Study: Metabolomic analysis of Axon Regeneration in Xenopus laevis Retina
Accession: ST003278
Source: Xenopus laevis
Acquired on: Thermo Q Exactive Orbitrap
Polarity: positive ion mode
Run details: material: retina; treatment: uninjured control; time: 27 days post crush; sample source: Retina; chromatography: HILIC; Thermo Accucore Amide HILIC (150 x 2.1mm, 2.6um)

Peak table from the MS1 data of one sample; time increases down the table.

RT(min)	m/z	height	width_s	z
1.23	635.4321	2.4e5	4	-
1.23	766.5300	2.4e5	5	-
1.23	496.4197	2.4e5	4	-
1.23	240.9666	2.4e5	4	-
1.23	240.1801	2.4e5	4	-
1.23	637.3915	2.3e5	4	-
1.23	495.0895	2.3e5	5	-
1.23	732.5451	2.3e5	5	-
1.23	545.2445	2.3e5	3	-
1.23	416.2845	2.3e5	4	-
1.23	166.0861	2.3e5	5	-
1.23	524.4146	2.3e5	6	-
1.23	540.4458	2.2e5	5	-
1.23	108.0810	2.2e5	6	-
1.23	148.0966	2.2e5	7	-
1.23	415.2106	2.2e5	5	-
1.23	590.4249	2.2e5	4	-
1.23	91.0545	2.2e5	4	-
1.23	584.4726	2.2e5	5	-
1.23	254.2837	2.1e5	7	-
1.23	649.4487	2.1e5	8	-
1.23	206.0761	2.1e5	5	-
1.23	680.4787	2.1e5	5	-
1.23	71.0821	2.1e5	4	-
1.23	363.1983	2.1e5	4	-
1.23	350.3259	2.1e5	8	-
1.23	796.5393	2.1e5	4	-
1.23	790.5868	2.1e5	4	-
1.23	400.3049	2.0e5	4	-
1.23	466.4093	2.0e5	4	-
1.23	558.4201	2.0e5	6	-
1.23	718.5290	2.0e5	4	-
1.23	444.3077	2.0e5	3	-
1.23	347.2034	2.0e5	3	-
1.23	435.2554	1.9e5	12	-
1.32	113.1075	1.9e6	4	1
1.32	83.0609	1.8e6	4	-
1.32	261.1304	1.6e6	4	1
1.32	198.0974	1.6e6	4	-
1.32	167.1541	1.6e6	4	1
1.32	279.0928	1.5e6	4	1
1.32	180.0587	1.2e6	4	-
1.32	79.9903	1.2e6	3	-
1.32	217.1043	1.1e6	4	-
1.32	87.1003	1.1e6	4	-
1.32	263.0884	8.6e5	4	-
1.32	300.3255	8.3e5	4	1
1.32	256.1749	7.8e5	4	1
1.32	360.3617	7.2e5	4	-
1.32	282.3150	7.1e5	3	-
1.32	123.0553	6.1e5	4	-
1.32	277.1043	5.2e5	4	-
1.32	118.1228	4.4e5	4	-
1.32	212.1489	4.2e5	4	-
1.32	95.0608	4.1e5	4	-
1.32	321.1303	4.1e5	4	-
1.32	103.0950	3.9e5	4	-
1.32	277.1135	3.7e5	4	-
1.32	132.1018	3.6e5	3	-
1.32	203.1752	3.6e5	4	-
1.32	155.1443	3.5e5	3	-
1.32	81.0453	3.5e5	4	-
1.32	132.0031	3.3e5	4	-
1.32	179.0635	3.0e5	3	-
1.32	119.1180	2.8e5	3	-
1.32	144.9820	2.8e5	4	-
1.32	118.0864	2.8e5	4	-
1.32	318.2785	2.8e5	4	-
1.32	337.1457	2.7e5	4	-
1.32	123.0792	2.7e5	4	-
1.32	228.2682	2.7e5	4	-
1.32	409.1826	2.6e5	4	-
1.32	125.1073	2.6e5	4	-
1.32	537.3388	2.5e5	4	-
1.32	195.1225	2.5e5	4	-
1.32	641.3648	2.3e5	3	1
1.32	342.3360	2.3e5	3	-
1.32	160.1330	2.3e5	3	-
1.32	429.3178	2.2e5	4	-
1.32	116.1071	2.2e5	4	-
1.32	139.1228	2.1e5	4	-
1.32	173.1071	2.1e5	4	-
1.32	273.1666	2.0e5	4	-
1.32	219.0947	2.0e5	4	-
1.32	100.1124	2.0e5	4	-
1.32	220.0900	1.9e5	4	-
1.32	270.2786	1.9e5	4	-
1.32	153.1384	1.9e5	3	-
1.32	141.1384	1.9e5	4	-
1.43	346.3097	2.1e6	3	1
1.43	118.1228	2.0e6	3	-
1.43	212.1489	1.9e6	3	1
1.43	106.0459	1.9e6	4	-
1.43	483.1644	1.8e6	4	1
1.43	532.3829	1.7e6	4	1
1.43	132.1018	1.7e6	3	-
1.43	342.3360	1.7e6	3	-
1.43	576.4092	1.7e6	4	1
1.43	432.2795	1.7e6	8	1
1.43	620.4353	1.7e6	4	1
